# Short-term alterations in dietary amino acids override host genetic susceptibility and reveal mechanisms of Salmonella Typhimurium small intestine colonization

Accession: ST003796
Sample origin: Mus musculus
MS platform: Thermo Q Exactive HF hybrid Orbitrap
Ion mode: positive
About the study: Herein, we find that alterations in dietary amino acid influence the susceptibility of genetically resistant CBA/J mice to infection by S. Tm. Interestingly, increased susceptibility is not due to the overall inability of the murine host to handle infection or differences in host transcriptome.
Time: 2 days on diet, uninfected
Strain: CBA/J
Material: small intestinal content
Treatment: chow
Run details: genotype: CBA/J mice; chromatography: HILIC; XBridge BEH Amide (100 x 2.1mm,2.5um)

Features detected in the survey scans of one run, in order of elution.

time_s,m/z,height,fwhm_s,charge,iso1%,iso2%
672,273.9546,1.4e6,6,-,-,-
672,296.9706,1.3e6,6,-,-,-
672,474.8333,1.2e6,7,-,-,-
672,171.0077,8.9e5,8,1,5,-
672,604.7911,5.4e5,6,1,11,-
672,583.3292,4.5e5,7,-,-,-
672,129.9810,1.8e6,6,1,3,-
672,129.9792,9.5e5,2,1,5,-
672,88.9529,6.2e5,4,-,-,-
672,218.9105,4.1e5,6,-,-,-
672,232.9282,1.3e6,6,-,-,-
672,362.8858,5.0e5,6,1,7,-
673,185.0235,1.8e6,5,1,6,-
673,582.8276,7.4e5,7,1,21,-
673,171.0057,4.4e5,7,1,9,-
673,1008.3609,8.5e5,6,-,-,-
673,515.6462,4.3e5,4,2,37,-
673,88.9530,5.2e5,4,-,-,-
673,534.1178,4.8e5,4,2,44,-
673,74.0964,2.8e6,6,-,-,-
674,515.1445,8.8e5,4,1,18,-
676,486.3034,4.2e5,8,1,22,-
676,243.6554,1.1e6,6,2,22,-
677,185.0235,8.8e5,3,-,-,-
678,471.2186,1.4e6,11,1,20,4
679,74.0964,2.5e6,3,-,-,-
679,195.6211,4.3e5,2,2,23,-
680,390.2346,8.4e5,6,-,-,-
681,74.0964,2.4e6,3,-,-,-
682,74.0964,2.5e6,1,-,-,-
686,74.0964,2.1e6,2,-,-,-
686,84.9602,1.6e6,4,-,-,-
687,167.0130,1.4e6,2,-,-,-
689,167.0129,1.1e6,2,-,-,-
690,125.9863,2.3e6,2,-,-,-
690,447.2563,1.4e6,7,1,19,-
692,125.9863,2.0e6,4,-,-,-
693,443.7282,8.0e5,6,2,40,-
693,763.2478,4.4e5,9,-,-,-
693,167.0130,8.2e5,2,-,-,-
693,577.6168,6.5e5,8,3,83,-
694,74.0964,2.3e6,1,-,-,-
694,146.1653,1.6e6,3,-,-,-
694,125.9864,1.6e6,2,-,-,-
695,118.0862,7.5e5,22,-,-,-
696,74.0964,2.3e6,3,-,-,-
696,167.0130,6.9e5,1,-,-,-
696,162.0762,4.5e5,5,-,-,-
696,544.2351,4.4e5,5,1,24,5
697,426.2033,6.1e5,5,2,41,-
697,167.0130,6.4e5,1,-,-,-
698,308.2181,2.0e6,5,-,-,-
699,118.0862,7.3e5,1,-,-,-
700,74.0964,2.5e6,4,-,-,-
700,146.1653,1.6e6,2,-,-,-
700,118.0862,7.5e5,1,-,-,-
701,94.0325,4.6e5,2,-,-,-
702,643.2668,1.2e6,7,1,26,-
702,667.2291,5.5e5,4,1,30,8
702,167.0129,5.1e5,2,-,-,-
702,852.2672,4.4e5,9,-,-,-
702,118.0862,8.1e5,3,-,-,-
702,94.0326,6.1e5,3,-,-,-
702,309.2212,6.0e5,11,1,6,-
703,684.2556,4.7e5,6,-,-,-
703,518.1717,4.3e5,5,1,24,-
703,649.2185,4.1e5,5,1,28,7
703,324.6824,7.5e5,7,2,33,-
704,74.0964,2.3e6,2,-,-,-
704,167.0129,4.7e5,3,-,-,-
704,125.9863,1.0e6,3,-,-,-
705,74.0964,2.5e6,2,-,-,-
705,851.2636,1.4e6,9,-,-,-
705,94.0330,4.2e5,1,-,-,-
705,118.0862,7.8e5,3,-,-,-
705,162.0762,5.1e5,11,-,-,-
707,125.9863,9.4e5,1,-,-,-
707,146.1653,1.3e6,6,-,-,-
707,74.0964,2.4e6,3,-,-,-
707,167.0129,4.2e5,3,-,-,-
709,118.0862,7.2e5,7,-,-,-
709,74.0964,2.3e6,3,-,-,-
710,515.7552,8.1e5,5,2,49,-
710,162.0762,4.6e5,3,-,-,-
711,125.9863,8.3e5,2,-,-,-
712,74.0965,2.2e6,1,-,-,-
713,74.0964,2.3e6,2,-,-,-
714,162.0762,4.3e5,1,-,-,-
715,74.0964,2.2e6,4,-,-,-
716,146.1653,8.6e5,4,-,-,-
716,125.9863,7.0e5,1,-,-,-
718,125.9863,6.9e5,1,-,-,-
719,74.0964,1.9e6,1,-,-,-
720,146.1653,7.6e5,3,-,-,-
720,125.9863,6.6e5,3,-,-,-
721,125.9863,6.4e5,1,-,-,-
722,74.0964,2.2e6,4,-,-,-
722,118.0862,7.2e5,2,-,-,-
722,162.0762,4.5e5,3,-,-,-
723,125.9863,6.4e5,1,-,-,-
